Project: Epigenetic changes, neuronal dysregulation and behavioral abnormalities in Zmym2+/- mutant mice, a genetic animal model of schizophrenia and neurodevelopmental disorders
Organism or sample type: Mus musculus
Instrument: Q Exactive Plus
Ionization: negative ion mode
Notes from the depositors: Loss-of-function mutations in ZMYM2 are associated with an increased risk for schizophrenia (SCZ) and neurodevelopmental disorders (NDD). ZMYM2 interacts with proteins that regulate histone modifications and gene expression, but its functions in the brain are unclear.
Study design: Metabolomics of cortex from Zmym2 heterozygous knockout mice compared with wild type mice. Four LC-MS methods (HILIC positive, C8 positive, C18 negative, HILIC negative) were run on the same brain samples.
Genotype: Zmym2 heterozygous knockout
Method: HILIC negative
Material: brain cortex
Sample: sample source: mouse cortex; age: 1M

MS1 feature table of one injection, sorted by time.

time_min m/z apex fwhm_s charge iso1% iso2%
1.83 82.030 1.4e6 7 - - -
1.83 89.024 1.3e6 2 - - -
1.83 94.981 5.4e5 2 - - -
1.83 108.046 4.4e5 12 - - -
1.84 325.066 5.7e5 12 - - -
1.84 164.036 1.9e5 14 - - -
1.85 244.060 7.1e5 15 - - -
1.85 122.025 6.3e5 4 - - -
1.85 246.070 1.5e5 7 - - -
1.85 243.428 3.3e5 14 - - -
1.85 85.029 3.2e5 1 - - -
1.85 328.040 1.9e5 12 - - -
1.85 97.988 8.1e5 4 - - -
1.85 130.944 2.4e5 16 - - -
1.85 303.030 2.1e5 15 - - -
1.85 200.047 1.4e5 6 - - -
1.85 243.083 1.3e5 14 - - -
1.86 141.039 2.1e5 15 - - -
1.86 89.024 1.3e6 2 - - -
1.86 73.030 3.7e5 2 - - -
1.86 96.046 1.6e5 4 - - -
1.88 100.934 3.6e5 8 - - -
1.88 101.024 1.2e6 5 - - -
1.88 97.988 9.1e5 7 - - -
1.88 95.997 3.6e5 13 - - -
1.88 94.030 1.8e5 2 - - -
1.88 76.970 1.6e6 7 - - -
1.88 94.981 5.5e5 4 - - -
1.88 480.310 4.5e5 39 - - -
1.88 98.025 1.4e5 14 - - -
1.89 85.030 4.0e5 3 - - -
1.89 73.030 4.1e5 2 - - -
1.90 126.003 1.4e5 7 - - -
1.90 101.024 1.2e6 1 - - -
1.90 556.354 2.0e5 37 - - -
1.91 89.024 1.3e6 3 - - -
1.92 71.014 9.0e5 12 - - -
1.93 283.079 1.6e5 11 - - -
1.93 85.030 4.0e5 2 - - -
1.94 71.014 8.7e5 2 - - -
1.95 73.030 3.6e5 2 - - -
1.95 122.025 1.2e5 2 - - -
1.95 99.006 1.4e5 11 - - -
1.96 108.996 9.8e5 3 - - -
1.97 71.014 9.5e5 1 - - -
1.97 73.030 4.0e5 2 - - -
1.98 85.030 4.8e5 7 - - -
1.98 123.057 2.6e5 1 - - -
1.99 173.958 4.6e5 7 - - -
1.99 276.943 1.5e5 16 - - -
2.00 90.986 6.8e5 18 - - -
2.01 146.966 7.6e5 6 - - -
2.01 119.947 1.5e5 19 - - -
2.03 108.996 1.2e6 3 - - -
2.03 94.981 7.6e5 14 - - -
2.03 123.012 3.2e5 7 - - -
2.03 173.958 5.3e5 4 - - -
2.03 123.057 2.6e5 2 - - -
2.03 254.961 1.6e5 32 - - -
2.03 73.030 4.0e5 3 - - -
2.04 253.093 3.3e5 17 - - -
2.04 129.061 1.4e5 3 - - -
2.05 76.970 1.4e6 1 - - -
2.05 97.988 9.3e5 5 - - -
2.06 163.061 6.1e5 8 - - -
2.06 95.997 3.0e5 1 - - -
2.06 89.024 1.4e6 6 - - -
2.06 217.049 1.5e5 11 - - -
2.06 182.075 1.1e6 14 - - -
2.06 73.030 4.1e5 2 - - -
2.07 123.057 2.5e5 4 - - -
2.07 83.014 1.9e5 12 - - -
2.07 163.061 6.5e5 6 - - -
2.08 101.024 1.6e6 17 - - -
2.08 155.010 1.2e6 41 - - -
2.08 108.996 1.0e6 3 - - -
2.08 146.966 8.4e5 22 - - -
2.08 134.000 2.9e5 80 - - -
2.08 136.937 1.5e5 7 - - -
2.08 71.014 9.4e5 7 1 5 -
2.08 119.035 5.8e5 39 - - -
2.08 73.030 4.3e5 1 1 6 -
2.08 95.997 3.4e5 4 - - -
2.09 183.076 2.1e5 14 - - -
2.09 257.090 1.4e5 8 - - -
2.10 89.024 1.5e6 3 - - -
2.10 75.009 1.5e5 9 - - -
2.10 305.082 1.8e5 10 - - -
2.12 76.970 1.6e6 2 - - -
2.12 272.063 1.4e5 10 - - -
2.12 71.014 8.8e5 3 - - -
2.13 89.024 1.6e6 2 - - -
2.13 85.030 3.9e5 3 - - -
2.13 209.067 2.9e5 20 - - -
2.14 108.996 9.8e5 4 - - -
2.14 73.030 4.0e5 3 - - -
2.14 95.997 3.3e5 2 - - -
2.14 141.017 1.2e6 6 - - -
2.14 131.035 2.9e5 9 - - -
2.15 151.040 4.8e5 9 - - -
2.15 245.044 2.3e5 13 - - -
2.16 123.012 2.3e5 4 - - -
2.16 136.937 1.5e5 6 - - -
2.16 89.024 1.6e6 2 - - -
2.16 71.014 8.5e5 2 - - -
2.16 173.958 6.2e5 5 - - -
2.16 122.976 1.7e5 15 - - -
2.17 131.035 3.0e5 1 - - -
2.17 97.004 2.3e5 4 - - -
2.17 123.057 2.3e5 2 - - -
2.17 226.063 1.7e5 5 1 15 -
2.17 155.010 1.2e6 2 - - -
2.19 89.024 1.6e6 1 - - -
2.19 109.041 8.6e5 5 - - -
2.20 95.997 3.4e5 4 - - -
2.20 173.958 6.0e5 3 - - -
2.21 155.010 1.1e6 1 - - -
2.21 108.996 8.3e5 3 - - -
2.21 346.064 1.7e5 13 - - -
2.22 101.024 1.2e6 3 - - -
2.22 97.988 1.0e6 11 - - -
2.22 152.047 2.6e5 11 - - -
2.22 76.970 1.5e6 2 - - -
2.22 157.037 1.2e6 7 1 6 -
2.22 109.041 9.7e5 2 1 7 -
2.22 97.004 4.0e5 3 - - -
2.22 179.056 3.2e5 18 1 11 -
2.22 215.033 2.2e5 15 - - -
2.22 91.030 1.3e5 4 - - -
2.23 275.054 6.4e5 13 - - -
2.23 90.986 4.3e5 3 - - -
2.23 114.031 4.0e5 4 1 4 -
2.23 143.035 2.2e5 26 1 11 -
2.23 81.046 1.4e5 9 - - -
2.24 109.041 8.8e5 2 - - -
2.24 110.036 2.7e5 11 - - -
2.24 97.988 1.0e6 1 - - -
2.24 113.025 8.0e5 27 - - -
2.24 94.981 7.0e5 3 - - -
2.24 97.004 3.6e5 3 - - -
2.24 161.046 1.3e5 24 - - -
2.25 123.012 1.8e5 6 - - -
2.25 122.976 1.7e5 4 - - -
2.25 221.067 1.5e5 12 - - -
2.25 302.073 1.2e6 12 - - -
2.25 101.024 1.1e6 2 - - -
2.25 149.046 8.2e5 13 - - -
2.25 239.078 6.6e5 12 1 11 -
2.25 131.035 4.3e5 6 - - -
2.25 114.031 4.1e5 3 - - -
2.25 277.051 2.1e5 12 - - -
2.26 95.997 4.0e5 1 1 4 -
2.27 94.981 6.3e5 1 - - -
2.27 73.030 3.3e5 5 - - -
2.28 97.004 2.5e5 2 - - -
2.29 76.970 1.5e6 1 - - -
2.29 108.996 8.6e5 2 - - -
2.30 97.988 1.1e6 2 - - -
2.30 94.981 7.7e5 5 - - -
2.30 90.986 4.6e5 22 - - -
2.31 108.996 9.4e5 2 - - -
2.31 123.057 2.3e5 2 - - -
2.31 97.988 9.7e5 1 - - -
2.31 95.997 3.7e5 1 - - -
2.32 122.976 1.7e5 5 - - -
2.33 89.024 1.1e6 4 - - -
2.33 97.988 1.0e6 2 - - -
2.33 131.035 1.9e5 4 - - -
2.33 121.030 1.4e5 3 - - -
2.34 73.030 3.0e5 2 - - -
2.34 155.010 1.2e6 14 - - -
2.35 123.057 2.1e5 2 - - -
2.36 136.937 1.7e5 7 - - -
2.37 169.963 3.3e5 48 - - -
2.37 97.988 1.1e6 10 - - -
2.38 244.066 3.3e5 9 - - -
2.39 153.031 1.1e6 8 - - -
2.39 121.030 2.5e5 3 - - -
2.39 136.937 1.7e5 4 - - -
2.39 108.996 8.0e5 6 - - -
2.39 173.958 7.4e5 13 - - -
2.40 155.947 9.4e5 31 - - -
2.40 73.030 3.0e5 3 - - -
2.40 170.960 2.4e5 47 - - -
2.40 123.057 2.1e5 22 - - -
2.40 95.997 4.2e5 5 - - -
2.41 267.037 1.9e5 39 - - -
2.41 121.030 4.0e5 2 - - -
2.41 130.087 2.5e5 5 - - -
2.42 134.000 3.2e5 30 - - -
2.42 305.082 2.1e5 7 - - -
2.44 95.997 3.5e5 3 - - -
2.45 188.971 3.6e5 45 - - -
2.45 208.073 3.5e5 50 1 18 -
2.45 100.934 2.4e5 13 - - -
2.45 177.047 1.5e5 42 - - -
2.45 94.981 7.8e5 7 - - -
2.45 129.020 1.7e5 4 - - -
2.45 299.063 1.6e5 45 - - -
2.46 76.970 1.5e6 2 - - -
2.46 121.030 6.4e5 6 1 8 -
2.48 193.054 4.2e5 47 1 10 -
2.48 208.069 2.1e5 21 - - -
2.48 738.511 1.7e5 5 1 40 17
2.48 285.047 6.7e5 39 - - -
2.48 293.176 5.4e5 8 1 23 -
2.48 95.997 3.3e5 3 - - -
2.48 236.106 2.1e5 7 - - -
2.48 174.059 1.3e5 12 - - -
2.49 746.516 6.8e5 6 1 49 -
2.49 221.155 2.3e5 8 - - -
2.50 748.532 2.1e5 6 - - -
2.50 76.970 1.3e6 2 - - -
2.51 742.543 1.3e5 5 1 42 -
2.52 341.110 6.8e5 12 - - -
2.52 722.517 3.1e5 4 1 43 15
2.52 108.996 6.9e5 2 - - -
2.53 89.025 6.7e5 2 - - -
2.53 726.548 1.5e5 4 1 56 -
2.53 728.563 1.3e5 4 1 50 -
2.53 101.024 3.2e5 5 - - -
2.53 700.532 2.4e5 4 1 48 -
2.53 716.527 1.3e5 4 - - -
2.54 131.091 4.1e5 2 - - -
2.55 95.997 3.4e5 6 - - -
2.55 97.988 9.9e5 1 - - -
2.55 404.106 4.9e5 7 - - -
2.55 292.892 4.2e5 8 - - -
2.55 253.021 3.9e5 41 - - -
2.55 377.087 3.7e5 8 - - -
2.55 246.941 3.4e5 27 - - -
2.55 233.925 2.3e5 8 - - -
2.55 122.976 2.0e5 5 - - -
2.56 155.947 1.2e6 13 - - -
2.56 146.966 9.2e5 6 - - -
2.56 187.973 5.4e5 46 - - -
2.56 141.017 1.3e6 29 1 5 -
2.56 73.030 3.0e5 4 - - -
2.57 76.970 1.6e6 6 - - -
2.57 232.925 1.3e6 27 - - -
2.57 136.937 2.1e5 13 - - -
2.57 276.943 1.6e5 7 - - -
2.57 75.009 1.6e5 2 - - -
2.57 156.952 1.4e5 33 - - -
2.58 173.958 9.6e5 11 - - -
2.58 97.988 8.8e5 5 1 4 -
2.58 94.981 7.7e5 11 - - -
2.58 156.944 7.1e5 45 - - -
2.58 254.961 1.7e5 7 - - -
2.58 234.922 1.4e5 9 - - -
2.59 122.976 2.0e5 1 - - -
2.60 125.025 3.9e5 2 - - -
2.61 174.059 1.6e5 13 - - -
2.62 97.030 1.6e5 3 - - -
2.62 99.009 4.8e5 3 - - -
2.62 75.009 1.8e5 3 - - -
2.63 88.040 1.3e6 2 - - -
2.63 130.082 4.1e5 4 - - -
2.63 130.081 1.4e5 6 - - -
2.64 97.029 2.3e5 1 - - -
2.64 76.970 1.2e6 3 - - -
2.64 99.009 6.3e5 1 - - -
2.65 101.024 5.9e5 6 - - -
2.66 76.970 1.0e6 4 - - -
2.66 131.085 2.6e5 4 - - -
2.66 261.060 2.0e5 4 - - -
2.66 132.094 1.5e5 6 - - -
2.66 97.988 9.6e5 3 - - -
2.66 99.009 8.6e5 1 - - -
2.66 212.091 5.7e5 6 - - -
2.66 212.066 5.0e5 27 - - -
2.66 113.025 3.7e5 3 - - -
2.66 445.132 1.5e5 7 - - -
2.67 283.139 1.9e5 4 - - -
2.67 289.073 1.4e5 8 - - -
2.68 179.048 1.1e6 4 - - -
2.68 71.014 4.1e5 6 - - -
2.68 115.921 1.4e5 11 - - -
2.69 99.009 1.3e6 2 - - -
2.69 113.024 5.4e5 1 - - -
2.69 172.992 1.3e5 11 - - -
2.69 97.988 9.1e5 3 - - -
2.69 71.014 4.8e5 2 - - -
2.69 152.044 3.0e5 8 - - -
2.70 221.013 1.2e6 10 - - -
2.70 217.030 5.4e5 7 - - -
2.70 163.050 2.4e5 8 - - -
2.70 310.151 1.1e6 6 1 16 -
2.70 97.030 5.5e5 3 - - -
2.70 83.014 3.7e5 9 - - -
2.70 165.034 4.7e5 12 - - -
2.70 126.028 1.9e5 3 - - -
2.71 89.024 9.4e5 37 - - -
2.71 79.019 1.6e5 7 - - -
2.72 101.024 1.3e6 10 - - -
2.72 359.120 8.2e5 6 1 11 -
2.72 73.030 5.6e5 9 - - -
2.72 166.029 3.0e5 9 - - -
2.72 215.033 1.3e6 8 - - -
2.72 178.823 9.5e5 10 - - -
2.72 113.025 6.6e5 7 - - -
2.72 129.020 6.5e5 9 - - -
2.72 225.062 2.6e5 8 - - -
2.72 179.292 2.1e5 10 - - -
2.72 173.018 1.6e5 6 - - -
2.73 436.166 6.9e5 7 - - -
2.73 75.009 3.0e5 7 - - -
2.73 100.934 2.6e5 7 - - -
2.73 118.023 1.7e5 4 - - -
2.73 284.111 1.6e5 4 - - -
2.73 71.014 5.9e5 4 - - -
2.73 472.179 4.9e5 7 - - -
2.73 128.072 2.2e5 10 - - -
2.73 126.028 2.0e5 6 - - -
2.73 228.161 1.4e5 9 - - -
2.73 179.287 7.4e5 10 - - -
2.73 97.030 7.2e5 4 - - -
2.73 111.009 1.5e5 7 - - -
2.74 85.030 1.0e6 10 - - -
2.74 95.014 1.9e5 8 - - -
2.74 147.030 1.8e5 5 - - -
2.74 221.067 1.5e5 7 - - -
2.74 130.057 1.4e5 3 - - -
2.74 97.988 9.1e5 3 - - -
2.74 366.110 5.8e5 6 - - -
2.74 589.218 2.3e5 6 - - -
2.75 177.041 1.3e6 12 - - -
2.75 122.976 3.5e5 12 - - -
2.75 452.140 1.5e5 4 - - -
2.75 437.169 1.5e5 3 - - -
2.75 241.092 9.3e5 19 - - -
2.75 76.970 7.5e5 6 - - -
2.75 143.035 4.2e5 9 - - -
2.75 382.136 3.6e5 7 - - -
2.76 459.295 4.6e5 4 - - -
2.76 116.035 2.6e5 17 - - -
2.76 182.064 1.8e5 7 - - -
2.76 179.063 1.1e6 8 - - -
2.76 131.059 3.2e5 10 - - -
2.76 105.019 2.3e5 15 - - -
2.76 179.082 2.1e5 7 - - -
2.76 131.035 1.9e5 9 - - -
2.77 265.103 3.5e5 9 - - -
2.77 160.034 1.5e5 11 - - -
2.77 299.088 4.0e5 18 - - -
2.77 142.023 1.7e5 6 - - -
2.77 460.298 1.7e5 3 - - -
2.77 310.126 4.5e5 7 - - -
2.77 75.009 2.8e5 3 - - -
2.77 222.135 1.4e5 3 - - -
2.78 99.009 1.4e6 3 - - -
2.79 97.030 4.7e5 4 - - -
2.79 464.316 2.5e5 5 - - -
2.79 97.988 7.9e5 1 - - -
2.79 95.997 4.6e5 13 - - -
2.79 73.030 4.1e5 6 - - -
2.79 179.134 1.3e5 2 - - -
2.80 747.521 3.3e5 4 1 46 -
2.81 528.310 9.8e5 5 1 37 -
2.81 462.300 6.5e5 5 - - -
2.81 89.037 2.5e5 4 - - -
2.82 132.067 1.5e5 12 - - -
2.82 97.988 9.4e5 2 - - -
2.82 502.284 1.9e5 3 - - -
2.83 299.109 1.4e5 5 - - -
2.83 95.997 4.2e5 2 - - -
2.84 90.045 3.8e5 9 - - -
2.84 98.025 2.0e5 18 - - -
2.84 117.075 1.5e5 2 - - -
2.85 94.981 4.9e5 4 - - -
2.85 97.028 3.1e5 8 - - -
2.85 450.263 1.6e5 4 - - -
2.85 364.232 6.4e5 16 - - -
2.85 436.284 5.1e5 4 1 27 -
2.85 75.009 1.8e5 3 - - -
2.85 463.303 1.7e5 5 - - -
2.85 130.067 1.6e5 6 - - -
2.86 97.988 9.9e5 2 - - -
2.86 283.030 3.2e5 11 - - -
2.86 390.269 2.8e5 4 - - -
2.86 434.238 2.2e5 3 1 32 -
2.86 279.128 2.1e5 4 - - -
2.86 168.990 1.8e5 3 - - -
2.86 476.279 1.3e5 6 1 47 -
2.87 410.238 7.0e5 3 1 28 -
2.87 388.254 4.8e5 3 - - -
2.87 392.202 3.9e5 6 - - -
2.87 261.132 3.7e5 9 - - -
2.87 89.038 3.4e5 6 - - -
2.87 128.036 1.4e5 2 - - -
2.87 95.997 3.9e5 2 - - -
2.88 362.238 5.8e5 4 1 20 -
2.89 149.995 1.9e5 16 - - -
2.89 127.015 1.4e5 10 - - -
2.89 76.970 1.1e6 5 - - -
2.89 94.981 5.8e5 3 - - -
2.89 451.284 4.2e5 4 - - -
2.91 97.988 1.0e6 2 - - -
2.91 435.289 8.9e5 4 1 24 -
2.91 73.030 2.9e5 3 - - -
